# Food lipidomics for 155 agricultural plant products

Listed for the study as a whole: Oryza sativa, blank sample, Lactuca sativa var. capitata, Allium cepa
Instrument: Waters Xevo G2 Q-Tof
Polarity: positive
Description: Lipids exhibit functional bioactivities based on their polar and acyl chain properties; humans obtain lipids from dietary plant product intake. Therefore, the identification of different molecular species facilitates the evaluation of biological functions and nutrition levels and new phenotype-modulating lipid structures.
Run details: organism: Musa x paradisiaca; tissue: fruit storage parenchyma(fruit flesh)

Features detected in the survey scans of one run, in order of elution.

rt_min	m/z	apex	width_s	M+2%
12.27	137.1043	3.2e2	2	-
12.27	169.1296	7.5e2	3	-
12.27	392.2844	7.1e2	2	-
12.27	1365.3098	5.4e2	2	-
12.28	131.0299	4.7e2	1	-
12.28	419.3139	3.1e2	5	-
12.28	197.1534	3.8e2	2	-
12.28	207.1575	3.5e2	5	-
12.29	688.4926	5.6e2	2	-
12.29	199.1715	2.8e2	3	-
12.30	1298.2351	3.6e2	1	-
12.30	183.1449	5.4e2	2	-
12.31	692.5282	3.1e2	2	-
12.31	198.1508	2.8e2	2	-
12.32	155.1165	3.3e2	13	-
12.32	151.1226	4.8e2	3	-
12.33	169.1318	9.0e2	8	-
12.33	209.0800	4.2e2	4	-
12.33	128.1060	6.2e2	1	-
12.33	129.1040	4.6e2	3	-
12.34	190.9599	8.1e2	2	-
12.34	206.1500	2.8e2	3	-
12.34	1298.2241	4.3e2	2	-
12.35	125.1079	5.0e2	3	-
12.35	450.3571	4.9e2	2	-
12.36	139.1206	6.1e2	2	-
12.37	147.9321	9.2e2	2	-
12.37	183.1486	4.8e2	4	-
12.37	219.1735	3.2e2	2	-
12.37	327.0865	3.1e2	1	-
12.37	111.0915	3.7e2	3	-
12.38	1366.3082	3.5e2	3	-
12.38	690.5018	3.3e2	3	-
12.38	413.2604	3.6e2	2	-
12.39	392.2890	6.9e2	2	-
12.39	149.0201	1.0e3	1	-
12.41	249.1476	3.2e2	1	-
12.42	167.0350	5.8e2	2	-
12.42	139.1242	4.3e2	3	-
12.43	171.1366	6.2e2	2	-
